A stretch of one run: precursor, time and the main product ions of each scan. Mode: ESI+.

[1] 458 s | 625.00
mz = np.array([84.9599, 134.0602, 152.0698, 279.0937, 300.2690, 341.2079, 373.1989, 456.2359, 495.2741, 497.3238])
int = np.array([0.278, 0.400, 0.441, 0.303, 0.351, 0.274, 0.771, 1.000, 0.320, 0.333])

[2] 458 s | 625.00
mz = np.array([134.0603, 152.0696, 201.0471, 266.1900, 279.0949, 300.2697, 373.1985, 456.2357, 495.2733, 497.3217])
int = np.array([0.289, 0.340, 0.291, 0.288, 0.286, 0.317, 0.715, 1.000, 0.324, 0.278])

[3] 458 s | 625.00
mz = np.array([84.9605, 152.0696, 266.1908, 279.0945, 300.2692, 357.2042, 373.1991, 456.2362, 495.2759, 497.3222])
int = np.array([0.279, 0.306, 0.410, 0.281, 0.329, 0.353, 0.816, 1.000, 0.295, 0.299])

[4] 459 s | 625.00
mz = np.array([152.0690, 201.0478, 266.1914, 279.0943, 300.2693, 357.2033, 373.1992, 456.2359, 497.3221, 509.3064])
int = np.array([0.312, 0.312, 0.689, 0.315, 0.396, 0.545, 1.000, 1.000, 0.361, 0.344])

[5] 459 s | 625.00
mz = np.array([84.9603, 152.0695, 201.0470, 266.1909, 300.2693, 357.2044, 373.1985, 456.2361, 497.3228, 509.3057])
int = np.array([0.333, 0.329, 0.329, 0.763, 0.448, 0.625, 1.000, 0.790, 0.384, 0.367])

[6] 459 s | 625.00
mz = np.array([84.9599, 201.0473, 266.1909, 279.0945, 300.2684, 357.2040, 373.1985, 425.1785, 456.2357, 497.3228])
int = np.array([0.297, 0.298, 0.655, 0.318, 0.447, 0.564, 1.000, 0.292, 0.561, 0.351])

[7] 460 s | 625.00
mz = np.array([84.9602, 201.0475, 266.1904, 279.0933, 300.2691, 357.2038, 373.1985, 425.1779, 456.2355, 497.3223])
int = np.array([0.310, 0.270, 0.585, 0.298, 0.401, 0.521, 1.000, 0.521, 0.428, 0.393])

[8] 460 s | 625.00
mz = np.array([84.9604, 266.1904, 268.2072, 279.0944, 300.2685, 357.2045, 373.1992, 425.1798, 456.2363, 497.3228])
int = np.array([0.298, 0.467, 0.302, 0.296, 0.382, 0.582, 1.000, 0.798, 0.323, 0.380])

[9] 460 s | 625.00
mz = np.array([201.0471, 266.1913, 268.2065, 279.0941, 300.2690, 355.1888, 357.2043, 373.1994, 425.1792, 497.3218])
int = np.array([0.277, 0.312, 0.264, 0.280, 0.339, 0.269, 0.536, 1.000, 0.938, 0.393])

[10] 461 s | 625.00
mz = np.array([201.0477, 266.1914, 268.2063, 279.0949, 300.2693, 341.2095, 357.2039, 373.1994, 425.1791, 497.3225])
int = np.array([0.312, 0.239, 0.254, 0.322, 0.273, 0.528, 0.484, 1.000, 0.881, 0.379])

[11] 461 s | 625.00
mz = np.array([152.0692, 300.2690, 329.1368, 341.2091, 357.2036, 373.1986, 399.2000, 425.1790, 454.2209, 497.3232])
int = np.array([0.228, 0.227, 0.262, 1.000, 0.418, 0.825, 0.255, 0.568, 0.230, 0.308])

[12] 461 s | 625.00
mz = np.array([329.1369, 341.2096, 342.2131, 357.2024, 372.2434, 373.1991, 399.1999, 425.1787, 454.2210, 497.3225])
int = np.array([0.554, 1.000, 0.212, 0.194, 0.199, 0.517, 0.266, 0.214, 0.227, 0.212])

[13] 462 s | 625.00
mz = np.array([105.0341, 329.1366, 330.1403, 341.2095, 342.2126, 372.2435, 373.1990, 399.1995, 414.2286, 454.2207])
int = np.array([0.193, 1.000, 0.178, 0.800, 0.158, 0.172, 0.323, 0.259, 0.179, 0.265])

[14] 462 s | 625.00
mz = np.array([105.0338, 285.1856, 329.1367, 330.1401, 341.2093, 372.2433, 373.1993, 399.1996, 414.2283, 454.2205])
int = np.array([0.211, 0.119, 1.000, 0.186, 0.353, 0.086, 0.140, 0.186, 0.162, 0.241])

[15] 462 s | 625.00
mz = np.array([77.0389, 105.0340, 285.1855, 329.1371, 330.1400, 341.2094, 373.1992, 399.1996, 414.2282, 454.2209])
int = np.array([0.066, 0.251, 0.120, 1.000, 0.209, 0.168, 0.082, 0.150, 0.170, 0.243])

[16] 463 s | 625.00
mz = np.array([77.0390, 105.0339, 141.0702, 285.1857, 329.1374, 330.1402, 341.2093, 399.1995, 414.2283, 454.2206])
int = np.array([0.074, 0.302, 0.073, 0.132, 1.000, 0.245, 0.083, 0.129, 0.186, 0.252])

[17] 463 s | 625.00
mz = np.array([77.0393, 105.0342, 141.0705, 169.1019, 285.1858, 329.1378, 330.1402, 399.2002, 414.2283, 454.2209])
int = np.array([0.089, 0.341, 0.090, 0.084, 0.133, 1.000, 0.259, 0.132, 0.191, 0.251])

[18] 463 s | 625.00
mz = np.array([77.0389, 105.0340, 141.0705, 169.1013, 285.1858, 329.1368, 330.1396, 399.1996, 414.2278, 454.2206])
int = np.array([0.068, 0.260, 0.070, 0.067, 0.092, 1.000, 0.170, 0.126, 0.132, 0.177])

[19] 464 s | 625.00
mz = np.array([77.0390, 105.0339, 141.0703, 169.1015, 285.1856, 329.1373, 330.1396, 399.1993, 414.2276, 454.2203])
int = np.array([0.094, 0.347, 0.103, 0.091, 0.112, 1.000, 0.253, 0.293, 0.168, 0.221])

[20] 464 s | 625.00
mz = np.array([105.0340, 141.0702, 169.1015, 285.1856, 329.1373, 330.1399, 399.1995, 400.2031, 414.2280, 454.2206])
int = np.array([0.330, 0.097, 0.092, 0.099, 1.000, 0.226, 0.558, 0.107, 0.148, 0.191])

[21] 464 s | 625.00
mz = np.array([105.0340, 141.0704, 285.1863, 329.1371, 330.1401, 399.1997, 400.2033, 405.0588, 414.2280, 454.2207])
int = np.array([0.295, 0.091, 0.089, 0.962, 0.194, 1.000, 0.196, 0.093, 0.129, 0.165])

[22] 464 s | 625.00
mz = np.array([105.0340, 329.1369, 330.1401, 373.1987, 383.0770, 399.2000, 400.2033, 405.0592, 414.2283, 454.2205])
int = np.array([0.162, 0.572, 0.106, 0.067, 0.066, 1.000, 0.200, 0.095, 0.073, 0.094])

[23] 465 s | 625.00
mz = np.array([105.0342, 329.1371, 330.1402, 357.2042, 373.1986, 383.0772, 399.2003, 400.2035, 405.0591, 454.2206])
int = np.array([0.092, 0.333, 0.056, 0.082, 0.064, 0.062, 1.000, 0.207, 0.097, 0.064])

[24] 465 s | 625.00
mz = np.array([152.0693, 329.1365, 336.1579, 357.2040, 373.1986, 383.0765, 399.1996, 400.2030, 405.0588, 495.2737])
int = np.array([0.053, 0.202, 0.054, 0.106, 0.079, 0.058, 1.000, 0.202, 0.090, 0.057])

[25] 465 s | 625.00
mz = np.array([152.0695, 329.1370, 336.1576, 357.2043, 373.1988, 399.1996, 400.2030, 405.0594, 456.2361, 495.2737])
int = np.array([0.076, 0.122, 0.091, 0.129, 0.106, 1.000, 0.197, 0.088, 0.056, 0.129])

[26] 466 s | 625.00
mz = np.array([152.0701, 327.1426, 336.1577, 357.2045, 373.1992, 399.1996, 400.2033, 456.2366, 495.2732, 496.2752])
int = np.array([0.112, 0.091, 0.120, 0.143, 0.158, 1.000, 0.181, 0.087, 0.313, 0.092])

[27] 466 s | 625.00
mz = np.array([152.0701, 302.3051, 327.1424, 336.1572, 357.2042, 373.1985, 399.1993, 400.2032, 495.2723, 496.2760])
int = np.array([0.167, 0.153, 0.184, 0.151, 0.161, 0.259, 1.000, 0.179, 0.749, 0.210])

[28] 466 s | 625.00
mz = np.array([134.0604, 152.0694, 302.3053, 327.1421, 373.1985, 399.1991, 400.2024, 425.1789, 495.2720, 496.2753])
int = np.array([0.128, 0.154, 0.185, 0.236, 0.298, 0.753, 0.136, 0.144, 1.000, 0.276])

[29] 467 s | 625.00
mz = np.array([152.0695, 302.3048, 327.1422, 373.1990, 387.2150, 399.1993, 425.1794, 484.2310, 495.2726, 496.2756])
int = np.array([0.138, 0.158, 0.220, 0.339, 0.119, 0.554, 0.121, 0.130, 1.000, 0.274])

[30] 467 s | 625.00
mz = np.array([134.0604, 152.0685, 327.1422, 329.1370, 373.1988, 399.1995, 423.1998, 484.2314, 495.2729, 496.2759])
int = np.array([0.139, 0.135, 0.228, 0.287, 0.441, 0.498, 0.198, 0.140, 1.000, 0.282])

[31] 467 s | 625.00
mz = np.array([152.0674, 300.2692, 327.1424, 329.1368, 341.2087, 373.1993, 399.2000, 423.2002, 495.2740, 496.2744])
int = np.array([0.202, 0.198, 0.288, 1.000, 0.227, 0.661, 0.577, 0.570, 0.938, 0.227])

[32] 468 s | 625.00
mz = np.array([105.0340, 155.0859, 327.1422, 329.1369, 330.1398, 341.2089, 373.1988, 399.1996, 423.1997, 495.2753])
int = np.array([0.191, 0.165, 0.160, 1.000, 0.173, 0.378, 0.335, 0.295, 0.469, 0.293])

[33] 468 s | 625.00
mz = np.array([105.0341, 155.0856, 327.1420, 329.1367, 330.1403, 341.2092, 342.2126, 373.1995, 399.1997, 423.1999])
int = np.array([0.180, 0.159, 0.123, 1.000, 0.177, 0.642, 0.148, 0.220, 0.244, 0.333])

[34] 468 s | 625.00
mz = np.array([105.0340, 155.0857, 245.1909, 329.1367, 330.1405, 341.2092, 342.2124, 373.1985, 399.1996, 423.1998])
int = np.array([0.163, 0.156, 0.143, 0.958, 0.171, 1.000, 0.222, 0.167, 0.257, 0.224])

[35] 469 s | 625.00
mz = np.array([105.0336, 155.0858, 245.1910, 329.1367, 330.1403, 341.2095, 342.2129, 373.1991, 399.2000, 423.2002])
int = np.array([0.092, 0.094, 0.133, 0.585, 0.101, 1.000, 0.216, 0.092, 0.171, 0.093])

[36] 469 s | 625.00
mz = np.array([245.1907, 319.2270, 329.1369, 330.1403, 333.2060, 341.2093, 342.2127, 373.1988, 399.2000, 438.2262])
int = np.array([0.131, 0.070, 0.376, 0.066, 0.063, 1.000, 0.218, 0.068, 0.129, 0.083])

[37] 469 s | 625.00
mz = np.array([245.1908, 289.1151, 295.1324, 319.2275, 329.1371, 333.2056, 341.2094, 342.2127, 399.2000, 438.2257])
int = np.array([0.135, 0.069, 0.062, 0.073, 0.252, 0.100, 1.000, 0.213, 0.091, 0.124])

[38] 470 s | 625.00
mz = np.array([245.1906, 289.1152, 295.1323, 319.2272, 329.1368, 333.2065, 341.2092, 342.2122, 399.1995, 438.2256])
int = np.array([0.133, 0.113, 0.101, 0.071, 0.169, 0.200, 1.000, 0.210, 0.074, 0.175])

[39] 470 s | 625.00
mz = np.array([245.1904, 289.1156, 295.1321, 329.1367, 333.2066, 341.2094, 342.2127, 425.1795, 426.1878, 438.2260])
int = np.array([0.134, 0.205, 0.156, 0.117, 0.369, 1.000, 0.208, 0.103, 0.084, 0.263])

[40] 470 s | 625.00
mz = np.array([134.0603, 289.1147, 295.1319, 333.2061, 341.2092, 342.2114, 425.1789, 438.2254, 456.2357, 567.2733])
int = np.array([0.143, 0.389, 0.301, 0.698, 1.000, 0.216, 0.144, 0.389, 0.143, 0.150])

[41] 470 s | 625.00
mz = np.array([134.0604, 152.0697, 289.1153, 295.1322, 333.2063, 336.1575, 341.2092, 438.2253, 499.3039, 567.2759])
int = np.array([0.301, 0.271, 0.697, 0.539, 1.000, 0.494, 0.847, 0.447, 0.260, 0.273])

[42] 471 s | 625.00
mz = np.array([134.0606, 152.0694, 289.1156, 295.1325, 329.1378, 333.2065, 336.1580, 337.1645, 341.2093, 438.2265])
int = np.array([0.263, 0.215, 0.432, 0.341, 0.260, 0.514, 1.000, 0.261, 0.237, 0.190])

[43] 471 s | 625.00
mz = np.array([134.0604, 152.0694, 174.0169, 289.1150, 295.1323, 315.1958, 329.1370, 333.2063, 336.1577, 337.1641])
int = np.array([0.122, 0.104, 0.089, 0.169, 0.137, 0.101, 0.212, 0.133, 1.000, 0.238])

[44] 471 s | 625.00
mz = np.array([134.0603, 152.0684, 174.0166, 289.1150, 295.1332, 315.1960, 329.1368, 336.1576, 337.1641, 399.1996])
int = np.array([0.084, 0.064, 0.088, 0.093, 0.072, 0.140, 0.213, 1.000, 0.243, 0.062])

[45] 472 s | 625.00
mz = np.array([134.0604, 152.0685, 155.0855, 174.0165, 289.1151, 315.1954, 329.1370, 336.1574, 337.1646, 399.1994])
int = np.array([0.089, 0.059, 0.057, 0.087, 0.058, 0.174, 0.229, 1.000, 0.252, 0.076])

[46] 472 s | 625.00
mz = np.array([134.0605, 152.0680, 155.0856, 174.0167, 315.1956, 316.1987, 329.1364, 336.1573, 337.1648, 399.1989])
int = np.array([0.119, 0.068, 0.067, 0.089, 0.235, 0.052, 0.274, 1.000, 0.273, 0.142])

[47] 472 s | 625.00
mz = np.array([134.0605, 152.0691, 155.0856, 174.0169, 315.1958, 329.1363, 336.1573, 337.1658, 399.1993, 495.2757])
int = np.array([0.217, 0.106, 0.083, 0.089, 0.299, 0.333, 1.000, 0.275, 0.326, 0.069])

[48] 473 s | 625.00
mz = np.array([134.0603, 152.0692, 155.0861, 315.1957, 329.1369, 336.1573, 337.1669, 399.1991, 400.2032, 495.2769])
int = np.array([0.487, 0.186, 0.110, 0.398, 0.441, 1.000, 0.306, 0.776, 0.142, 0.106])

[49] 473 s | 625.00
mz = np.array([134.0605, 152.0706, 315.1956, 329.1373, 336.1576, 337.1684, 399.1995, 400.2028, 409.1833, 497.3223])
int = np.array([0.644, 0.233, 0.259, 0.299, 0.507, 0.194, 1.000, 0.185, 0.163, 0.119])

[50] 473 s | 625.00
mz = np.array([134.0603, 152.0702, 315.1950, 329.1372, 336.1572, 399.1990, 400.2032, 409.1830, 497.3226, 563.3762])
int = np.array([0.733, 0.237, 0.145, 0.173, 0.230, 1.000, 0.191, 0.356, 0.125, 0.143])

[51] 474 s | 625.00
mz = np.array([134.0604, 152.0704, 287.1651, 399.1993, 400.2026, 409.1838, 410.1876, 420.2151, 497.3245, 563.3770])
int = np.array([0.889, 0.281, 0.142, 1.000, 0.183, 0.791, 0.186, 0.131, 0.169, 0.222])

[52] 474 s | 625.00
mz = np.array([134.0604, 152.0701, 287.1647, 399.1990, 400.2033, 409.1836, 410.1872, 420.2153, 497.3234, 563.3765])
int = np.array([0.633, 0.200, 0.125, 0.558, 0.098, 1.000, 0.214, 0.116, 0.154, 0.227])

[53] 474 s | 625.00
mz = np.array([134.0604, 152.0702, 236.1441, 287.1652, 399.1993, 409.1837, 410.1878, 497.3232, 563.3764, 569.1995])
int = np.array([0.373, 0.133, 0.092, 0.085, 0.259, 1.000, 0.212, 0.145, 0.261, 0.083])

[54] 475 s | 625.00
mz = np.array([134.0605, 152.0700, 236.1440, 399.1999, 409.1839, 410.1875, 497.3221, 563.3766, 564.3800, 569.1998])
int = np.array([0.248, 0.110, 0.111, 0.140, 1.000, 0.223, 0.173, 0.331, 0.090, 0.095])

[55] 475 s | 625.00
mz = np.array([134.0605, 152.0703, 236.1438, 279.0953, 409.1837, 410.1875, 497.3225, 563.3766, 564.3801, 569.2006])
int = np.array([0.193, 0.135, 0.137, 0.102, 1.000, 0.216, 0.246, 0.542, 0.147, 0.131])

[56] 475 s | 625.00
mz = np.array([134.0604, 152.0697, 236.1435, 409.1837, 410.1885, 438.2257, 497.3184, 563.3766, 564.3802, 569.2007])
int = np.array([0.223, 0.250, 0.182, 1.000, 0.234, 0.270, 0.427, 0.967, 0.251, 0.175])

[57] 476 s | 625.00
mz = np.array([134.0605, 152.0703, 279.0944, 409.1838, 410.1882, 420.2152, 438.2255, 497.3099, 563.3769, 564.3805])
int = np.array([0.214, 0.300, 0.153, 0.751, 0.216, 0.204, 0.320, 0.602, 1.000, 0.267])

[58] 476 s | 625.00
mz = np.array([134.0603, 152.0702, 242.1545, 409.1836, 410.1879, 420.2146, 438.2254, 497.3006, 563.3769, 564.3799])
int = np.array([0.209, 0.312, 0.232, 0.909, 0.239, 0.273, 0.265, 0.722, 1.000, 0.278])

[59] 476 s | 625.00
mz = np.array([134.0603, 152.0703, 242.1545, 409.1839, 410.1877, 420.2148, 497.2982, 505.2599, 563.3768, 564.3805])
int = np.array([0.142, 0.219, 0.248, 1.000, 0.230, 0.215, 0.639, 0.137, 0.788, 0.222])

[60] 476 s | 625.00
mz = np.array([152.0703, 242.1546, 409.1841, 410.1876, 420.2155, 497.2976, 498.2989, 505.2602, 563.3773, 564.3799])
int = np.array([0.118, 0.213, 1.000, 0.218, 0.128, 0.463, 0.118, 0.108, 0.604, 0.165])

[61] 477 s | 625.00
mz = np.array([152.0704, 203.1069, 242.1544, 409.1833, 410.1871, 489.3031, 497.2998, 505.2598, 563.3768, 564.3804])
int = np.array([0.081, 0.089, 0.196, 1.000, 0.207, 0.093, 0.368, 0.080, 0.559, 0.151])

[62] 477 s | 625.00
mz = np.array([203.1069, 242.1545, 353.1744, 409.1836, 410.1871, 411.1968, 489.3034, 497.3063, 563.3768, 564.3804])
int = np.array([0.094, 0.171, 0.119, 1.000, 0.212, 0.096, 0.111, 0.368, 0.655, 0.183])

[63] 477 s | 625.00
mz = np.array([203.1073, 242.1548, 353.1763, 409.1840, 410.1880, 411.1986, 489.3040, 497.3153, 563.3773, 564.3802])
int = np.array([0.090, 0.151, 0.204, 1.000, 0.213, 0.295, 0.164, 0.360, 0.905, 0.248])

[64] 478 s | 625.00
mz = np.array([353.1782, 401.1771, 409.1841, 410.1882, 411.1996, 412.2028, 489.3045, 497.3205, 563.3770, 564.3804])
int = np.array([0.257, 0.106, 0.723, 0.146, 0.878, 0.169, 0.217, 0.335, 1.000, 0.264])

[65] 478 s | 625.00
mz = np.array([205.1230, 265.1455, 353.1802, 409.1841, 411.1995, 412.2029, 489.3048, 497.3228, 563.3770, 564.3799])
int = np.array([0.071, 0.068, 0.147, 0.220, 1.000, 0.205, 0.121, 0.184, 0.520, 0.145])

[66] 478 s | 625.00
mz = np.array([205.1226, 265.1454, 353.1817, 409.1837, 411.1995, 412.2030, 489.3044, 497.3232, 563.3771, 564.3802])
int = np.array([0.071, 0.067, 0.078, 0.074, 1.000, 0.199, 0.065, 0.099, 0.296, 0.082])

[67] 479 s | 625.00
mz = np.array([177.1278, 205.1232, 265.1448, 353.1832, 411.1999, 412.2031, 489.3040, 497.3238, 563.3776, 564.3801])
int = np.array([0.051, 0.078, 0.069, 0.046, 1.000, 0.216, 0.050, 0.081, 0.211, 0.056])

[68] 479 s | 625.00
mz = np.array([177.1276, 205.1226, 265.1441, 411.1997, 412.2027, 437.1942, 489.3037, 497.3236, 563.3769, 564.3801])
int = np.array([0.051, 0.077, 0.067, 1.000, 0.220, 0.070, 0.043, 0.076, 0.181, 0.051])

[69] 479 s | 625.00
mz = np.array([119.0858, 177.1276, 205.1227, 265.1444, 411.1998, 412.2033, 437.1941, 438.1984, 497.3233, 563.3773])
int = np.array([0.046, 0.053, 0.077, 0.071, 1.000, 0.222, 0.193, 0.049, 0.080, 0.159])

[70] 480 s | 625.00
mz = np.array([119.0857, 205.1227, 265.1446, 411.1992, 412.2026, 437.1935, 438.1975, 497.3234, 563.3764, 601.1323])
int = np.array([0.107, 0.076, 0.066, 1.000, 0.208, 0.462, 0.117, 0.105, 0.168, 0.052])

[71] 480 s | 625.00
mz = np.array([119.0859, 205.1226, 265.1449, 409.1839, 411.1995, 412.2029, 437.1938, 438.1978, 497.3235, 563.3766])
int = np.array([0.215, 0.068, 0.064, 0.084, 1.000, 0.200, 0.957, 0.241, 0.147, 0.188])

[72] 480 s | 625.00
mz = np.array([119.0859, 152.0705, 409.1841, 411.1994, 412.2027, 437.1939, 438.1978, 453.1684, 497.3241, 563.3772])
int = np.array([0.230, 0.048, 0.099, 0.689, 0.133, 1.000, 0.252, 0.063, 0.129, 0.134])

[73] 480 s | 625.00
mz = np.array([119.0861, 205.1228, 409.1838, 411.1993, 412.2028, 437.1938, 438.1976, 453.1682, 497.3238, 563.3771])
int = np.array([0.234, 0.046, 0.122, 0.663, 0.132, 1.000, 0.243, 0.061, 0.136, 0.113])

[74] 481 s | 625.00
mz = np.array([119.0859, 205.1230, 409.1840, 411.1992, 412.2030, 437.1940, 438.1976, 453.1683, 497.3238, 563.3767])
int = np.array([0.217, 0.056, 0.160, 0.870, 0.175, 1.000, 0.240, 0.057, 0.154, 0.107])

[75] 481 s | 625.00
mz = np.array([119.0859, 205.1232, 399.1996, 409.1841, 411.1997, 412.2030, 437.1942, 438.1983, 497.3241, 563.3768])
int = np.array([0.153, 0.070, 0.089, 0.146, 1.000, 0.202, 0.701, 0.174, 0.134, 0.090])

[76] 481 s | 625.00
mz = np.array([119.0859, 205.1226, 399.1996, 409.1836, 411.1995, 412.2028, 437.1935, 438.1993, 497.3236, 563.3757])
int = np.array([0.079, 0.072, 0.109, 0.106, 1.000, 0.209, 0.362, 0.094, 0.086, 0.062])

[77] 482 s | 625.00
mz = np.array([177.1271, 205.1227, 265.1443, 399.1997, 409.1839, 411.1996, 412.2027, 437.1939, 438.2009, 497.3238])
int = np.array([0.063, 0.085, 0.069, 0.110, 0.070, 1.000, 0.216, 0.149, 0.042, 0.048])

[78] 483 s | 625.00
mz = np.array([177.1277, 205.1227, 265.1451, 341.2090, 342.2127, 399.1993, 411.1998, 412.2031, 437.1950])
int = np.array([0.064, 0.080, 0.062, 0.190, 0.043, 0.065, 1.000, 0.203, 0.108])

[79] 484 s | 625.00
mz = np.array([177.1271, 205.1228, 265.1448, 341.2090, 342.2120, 399.1993, 411.1991, 412.2027, 437.1951, 438.2048])
int = np.array([0.061, 0.080, 0.064, 0.455, 0.095, 0.108, 1.000, 0.196, 0.152, 0.046])

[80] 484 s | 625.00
mz = np.array([205.1233, 267.1735, 268.2642, 341.2093, 342.2123, 399.2001, 411.1999, 412.2036, 436.2100, 437.1979])
int = np.array([0.070, 0.099, 0.086, 0.666, 0.134, 0.151, 1.000, 0.204, 0.086, 0.147])

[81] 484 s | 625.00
mz = np.array([205.1227, 267.1732, 268.2640, 341.2091, 342.2126, 399.2005, 411.1996, 412.2031, 436.2100, 437.2014])
int = np.array([0.079, 0.118, 0.138, 0.503, 0.108, 0.115, 1.000, 0.200, 0.120, 0.088])

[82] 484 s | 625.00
mz = np.array([177.1273, 205.1227, 267.1725, 268.2644, 341.2094, 399.1999, 411.1996, 412.2027, 436.2101, 493.2582])
int = np.array([0.066, 0.072, 0.097, 0.141, 0.267, 0.062, 1.000, 0.201, 0.109, 0.082])

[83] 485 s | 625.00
mz = np.array([177.1273, 205.1230, 265.1450, 267.1728, 268.2643, 341.2097, 411.1999, 412.2032, 436.2104, 493.2575])
int = np.array([0.068, 0.082, 0.059, 0.077, 0.117, 0.128, 1.000, 0.221, 0.083, 0.100])

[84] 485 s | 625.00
mz = np.array([177.1275, 205.1232, 265.1442, 267.1736, 268.2640, 341.2092, 411.1999, 412.2031, 436.2101, 493.2574])
int = np.array([0.072, 0.084, 0.058, 0.057, 0.088, 0.060, 1.000, 0.222, 0.057, 0.111])

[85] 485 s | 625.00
mz = np.array([177.1277, 205.1231, 265.1449, 268.2642, 411.2000, 411.4050, 412.2032, 493.2575])
int = np.array([0.069, 0.080, 0.059, 0.062, 1.000, 0.041, 0.219, 0.113])

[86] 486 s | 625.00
mz = np.array([177.1279, 205.1232, 265.1445, 355.1887, 399.2005, 411.1999, 412.2032, 493.2577])
int = np.array([0.065, 0.072, 0.056, 0.047, 0.041, 1.000, 0.208, 0.101])

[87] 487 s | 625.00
mz = np.array([84.9600, 201.0472, 265.1460, 279.0945, 355.1887, 399.1994, 409.1844, 411.1995, 412.2032, 495.2738])
int = np.array([0.047, 0.053, 0.045, 0.058, 0.108, 0.063, 0.064, 1.000, 0.197, 0.135])

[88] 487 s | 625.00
mz = np.array([84.9601, 201.0469, 279.0934, 355.1883, 357.2033, 409.1837, 411.1995, 412.2028, 495.2733, 496.2765])
int = np.array([0.074, 0.060, 0.069, 0.095, 0.058, 0.088, 1.000, 0.187, 0.355, 0.100])

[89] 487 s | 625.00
mz = np.array([84.9603, 152.0702, 201.0474, 279.0944, 357.2033, 409.1835, 411.1997, 412.2033, 495.2735, 496.2771])
int = np.array([0.109, 0.103, 0.106, 0.097, 0.084, 0.129, 1.000, 0.197, 0.805, 0.226])

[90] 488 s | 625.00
mz = np.array([84.9603, 152.0701, 201.0471, 279.0948, 357.2029, 409.1847, 411.1999, 412.2037, 495.2735, 496.2769])
int = np.array([0.117, 0.128, 0.111, 0.117, 0.093, 0.140, 0.753, 0.147, 1.000, 0.279])

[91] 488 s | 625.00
mz = np.array([134.0607, 152.0707, 201.0480, 401.1736, 409.1840, 411.1999, 412.2041, 495.2739, 496.2767, 585.3795])
int = np.array([0.252, 0.390, 0.126, 0.157, 0.134, 1.000, 0.199, 0.883, 0.234, 0.206])

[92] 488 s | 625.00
mz = np.array([134.0606, 152.0708, 279.0943, 401.1740, 411.1997, 412.2034, 495.2739, 496.2780, 585.3793, 603.3906])
int = np.array([0.326, 0.509, 0.098, 0.142, 1.000, 0.203, 0.423, 0.109, 0.201, 0.126])

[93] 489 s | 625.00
mz = np.array([134.0605, 152.0709, 279.0952, 401.1724, 411.2000, 412.2035, 495.2743, 585.3788, 603.3890, 620.3936])
int = np.array([0.386, 0.634, 0.072, 0.093, 1.000, 0.204, 0.227, 0.152, 0.103, 0.069])

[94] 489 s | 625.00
mz = np.array([134.0605, 152.0710, 153.0742, 411.2001, 412.2036, 438.2250, 495.2746, 585.3790, 603.3890, 620.3937])
int = np.array([0.409, 0.675, 0.067, 1.000, 0.192, 0.075, 0.223, 0.107, 0.075, 0.080])

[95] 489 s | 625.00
mz = np.array([134.0603, 152.0708, 279.0945, 359.2190, 411.1996, 412.2022, 438.2248, 495.2730, 496.2765, 620.3931])
int = np.array([0.410, 0.672, 0.069, 0.079, 1.000, 0.200, 0.116, 0.403, 0.121, 0.080])

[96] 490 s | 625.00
mz = np.array([134.0605, 152.0709, 359.2200, 387.2148, 411.1998, 412.2034, 438.2253, 495.2731, 496.2763, 620.3938])
int = np.array([0.346, 0.590, 0.098, 0.074, 1.000, 0.200, 0.131, 0.770, 0.216, 0.078])

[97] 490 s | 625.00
mz = np.array([134.0604, 152.0708, 279.0936, 359.2196, 387.2151, 411.1998, 412.2032, 438.2253, 495.2728, 496.2762])
int = np.array([0.203, 0.333, 0.067, 0.086, 0.098, 0.823, 0.167, 0.091, 1.000, 0.288])

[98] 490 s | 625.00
mz = np.array([134.0607, 152.0706, 359.2195, 371.1837, 387.2147, 411.1998, 412.2033, 495.2727, 496.2763, 511.2492])
int = np.array([0.103, 0.176, 0.066, 0.075, 0.088, 0.625, 0.124, 1.000, 0.289, 0.065])

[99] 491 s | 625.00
mz = np.array([134.0605, 152.0701, 301.1805, 310.1802, 371.1833, 387.2144, 411.1991, 412.2029, 495.2722, 496.2758])
int = np.array([0.064, 0.104, 0.103, 0.064, 0.157, 0.089, 0.613, 0.124, 1.000, 0.282])

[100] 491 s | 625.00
mz = np.array([289.1801, 301.1806, 310.1802, 331.1909, 371.1837, 387.2150, 411.1996, 412.2036, 495.2729, 496.2768])
int = np.array([0.114, 0.161, 0.193, 0.101, 0.302, 0.093, 0.724, 0.146, 1.000, 0.278])

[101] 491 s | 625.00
mz = np.array([289.1806, 301.1802, 310.1809, 331.1908, 371.1836, 401.1736, 411.1995, 412.2037, 495.2731, 496.2763])
int = np.array([0.230, 0.234, 0.624, 0.207, 0.615, 0.159, 0.958, 0.181, 1.000, 0.264])

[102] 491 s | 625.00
mz = np.array([289.1800, 301.1808, 310.1810, 311.1846, 331.1907, 371.1838, 401.1729, 411.1996, 412.2028, 495.2736])
int = np.array([0.248, 0.174, 1.000, 0.226, 0.220, 0.663, 0.304, 0.807, 0.152, 0.558])

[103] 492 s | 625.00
mz = np.array([289.1795, 310.1811, 311.1850, 331.1913, 371.1836, 401.1733, 411.2001, 412.2035, 479.3102, 495.2742])
int = np.array([0.155, 1.000, 0.206, 0.149, 0.394, 0.361, 0.549, 0.104, 0.171, 0.204])

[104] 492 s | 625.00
mz = np.array([91.0545, 304.3007, 310.1809, 311.1855, 371.1833, 401.1732, 411.1998, 479.3126, 480.3173, 493.2605])
int = np.array([0.143, 0.200, 1.000, 0.210, 0.237, 0.420, 0.466, 0.386, 0.106, 0.128])

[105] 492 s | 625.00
mz = np.array([91.0543, 212.2380, 304.3010, 310.1808, 311.1849, 371.1832, 401.1734, 411.1995, 479.3136, 480.3170])
int = np.array([0.209, 0.160, 0.323, 1.000, 0.198, 0.152, 0.500, 0.522, 0.746, 0.213])

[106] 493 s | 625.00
mz = np.array([91.0547, 212.2380, 304.3014, 310.1813, 311.1852, 401.1733, 411.1997, 479.3142, 480.3167, 493.2598])
int = np.array([0.214, 0.175, 0.363, 0.753, 0.143, 0.438, 0.543, 1.000, 0.267, 0.124])

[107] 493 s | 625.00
mz = np.array([91.0546, 212.2377, 279.0941, 304.3004, 310.1806, 401.1728, 411.1994, 412.2030, 479.3134, 480.3162])
int = np.array([0.169, 0.122, 0.104, 0.251, 0.456, 0.318, 0.542, 0.104, 1.000, 0.278])

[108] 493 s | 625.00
mz = np.array([91.0547, 201.0475, 304.3003, 310.1807, 333.2056, 401.1726, 411.1994, 412.2027, 479.3133, 480.3166])
int = np.array([0.152, 0.107, 0.194, 0.307, 0.124, 0.257, 0.681, 0.136, 1.000, 0.293])

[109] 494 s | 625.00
mz = np.array([84.9602, 201.0473, 304.3002, 310.1808, 333.2054, 401.1732, 411.1997, 412.2029, 479.3138, 480.3164])
int = np.array([0.139, 0.143, 0.138, 0.202, 0.140, 0.265, 1.000, 0.190, 0.959, 0.263])

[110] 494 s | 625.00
mz = np.array([84.9600, 201.0476, 279.0944, 333.2053, 359.2197, 401.1725, 411.1995, 412.2034, 479.3133, 480.3160])
int = np.array([0.127, 0.133, 0.131, 0.127, 0.159, 0.250, 1.000, 0.214, 0.638, 0.166])

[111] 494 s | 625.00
mz = np.array([84.9599, 201.0467, 279.0944, 333.2050, 337.1047, 359.2195, 401.1729, 411.1996, 412.2028, 479.3132])
int = np.array([0.129, 0.117, 0.124, 0.126, 0.136, 0.211, 0.244, 1.000, 0.198, 0.397])

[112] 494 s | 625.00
mz = np.array([84.9603, 333.2050, 337.1055, 339.1789, 359.2199, 371.1834, 401.1739, 411.1997, 412.2030, 479.3129])
int = np.array([0.133, 0.135, 0.325, 0.129, 0.225, 0.211, 0.228, 1.000, 0.201, 0.269])

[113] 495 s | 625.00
mz = np.array([84.9602, 333.2057, 337.1058, 339.1796, 359.2200, 371.1841, 401.1732, 411.2002, 412.2034, 479.3141])
int = np.array([0.141, 0.134, 0.633, 0.147, 0.229, 0.498, 0.190, 1.000, 0.199, 0.188])

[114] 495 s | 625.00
mz = np.array([84.9601, 201.0470, 279.0944, 337.1050, 338.1087, 359.2198, 371.1835, 372.1863, 411.1995, 412.2039])
int = np.array([0.163, 0.162, 0.165, 0.959, 0.175, 0.180, 0.904, 0.179, 1.000, 0.203])

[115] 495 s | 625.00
mz = np.array([84.9599, 105.0340, 201.0471, 279.0939, 337.1052, 338.1090, 371.1834, 372.1876, 411.1998, 412.2040])
int = np.array([0.129, 0.112, 0.136, 0.133, 0.897, 0.158, 1.000, 0.211, 0.755, 0.145])

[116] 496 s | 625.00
mz = np.array([84.9601, 201.0473, 279.0940, 337.1052, 338.1093, 371.1832, 372.1864, 401.1733, 411.1998, 412.2032])
int = np.array([0.097, 0.122, 0.118, 0.728, 0.129, 1.000, 0.194, 0.110, 0.648, 0.120])

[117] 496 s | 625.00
mz = np.array([84.9600, 201.0466, 279.0946, 337.1056, 338.1091, 371.1834, 372.1866, 401.1737, 411.1997, 412.2026])
int = np.array([0.112, 0.109, 0.104, 0.554, 0.102, 1.000, 0.195, 0.183, 0.651, 0.126])

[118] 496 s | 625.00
mz = np.array([84.9601, 201.0475, 279.0939, 337.1056, 337.2351, 371.1839, 372.1874, 401.1732, 411.1999, 412.2030])
int = np.array([0.109, 0.117, 0.128, 0.450, 0.107, 1.000, 0.197, 0.347, 0.715, 0.141])

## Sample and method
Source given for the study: cover crops
Preparation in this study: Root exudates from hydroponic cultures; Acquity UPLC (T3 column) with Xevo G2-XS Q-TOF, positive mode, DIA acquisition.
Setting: hydroponic
Method: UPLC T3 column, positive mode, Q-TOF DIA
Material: root exudate
Data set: CoverCrop RootExudates LCMS/MS DIA
Tags: cover crops, root exudates
Accession: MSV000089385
